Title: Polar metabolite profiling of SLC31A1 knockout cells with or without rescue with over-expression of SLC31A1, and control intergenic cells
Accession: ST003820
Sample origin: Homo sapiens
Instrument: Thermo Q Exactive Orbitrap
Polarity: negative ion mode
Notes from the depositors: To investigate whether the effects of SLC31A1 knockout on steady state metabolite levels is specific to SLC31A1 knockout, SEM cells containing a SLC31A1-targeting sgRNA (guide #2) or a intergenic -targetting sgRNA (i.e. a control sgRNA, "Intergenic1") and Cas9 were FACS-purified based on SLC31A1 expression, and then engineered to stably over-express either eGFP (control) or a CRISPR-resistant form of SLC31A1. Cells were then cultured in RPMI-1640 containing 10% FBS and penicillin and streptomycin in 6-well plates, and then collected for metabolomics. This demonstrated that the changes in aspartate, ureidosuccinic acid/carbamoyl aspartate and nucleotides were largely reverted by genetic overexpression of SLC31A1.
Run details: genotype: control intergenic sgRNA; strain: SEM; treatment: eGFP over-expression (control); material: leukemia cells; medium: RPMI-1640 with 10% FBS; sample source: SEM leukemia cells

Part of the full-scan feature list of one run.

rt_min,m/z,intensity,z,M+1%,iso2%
14.13,178.060,3.1e5,-,-,-
14.13,94.993,2.7e5,-,-,-
14.16,183.113,2.4e6,-,-,-
14.16,232.925,6.2e5,-,-,-
14.19,154.947,1.2e6,-,-,-
14.19,195.086,7.6e5,-,-,-
14.19,173.957,4.1e5,-,-,-
14.19,138.093,3.5e5,-,-,-
14.22,117.929,6.0e5,-,-,-
14.22,112.004,4.2e5,-,-,-
14.22,174.955,3.1e5,-,-,-
14.22,138.988,3.0e5,-,-,-
14.22,235.079,2.9e5,-,-,-
14.30,95.980,1.8e6,-,-,-
14.32,76.970,3.0e6,-,-,-
14.32,105.019,1.3e6,-,-,-
14.32,194.896,2.6e5,-,-,-
14.35,259.009,4.4e5,-,-,-
14.38,95.980,1.7e6,-,-,-
14.49,105.019,1.4e6,-,-,-
14.51,347.026,1.5e6,1,14,4
14.51,294.179,3.0e5,-,-,-
14.57,444.025,2.7e5,1,21,-
14.59,94.993,2.7e5,-,-,-
14.65,350.861,3.2e6,-,-,-
14.65,192.911,1.9e6,-,-,-
14.65,213.999,4.8e5,-,-,-
14.68,95.980,1.7e6,-,-,-
14.68,196.903,1.6e6,-,-,-
14.68,270.889,1.0e6,-,-,-
14.70,442.932,3.8e5,-,-,-
14.70,428.838,4.9e5,-,-,-
14.70,352.858,4.4e5,1,22,-
14.70,216.854,3.2e5,-,-,-
14.73,274.881,1.7e6,-,-,-
14.78,351.860,7.9e5,-,-,-
14.87,95.980,1.7e6,-,-,-
14.87,149.009,8.1e5,-,-,-
14.87,112.937,3.7e5,-,-,-
14.89,94.983,2.9e5,-,-,-
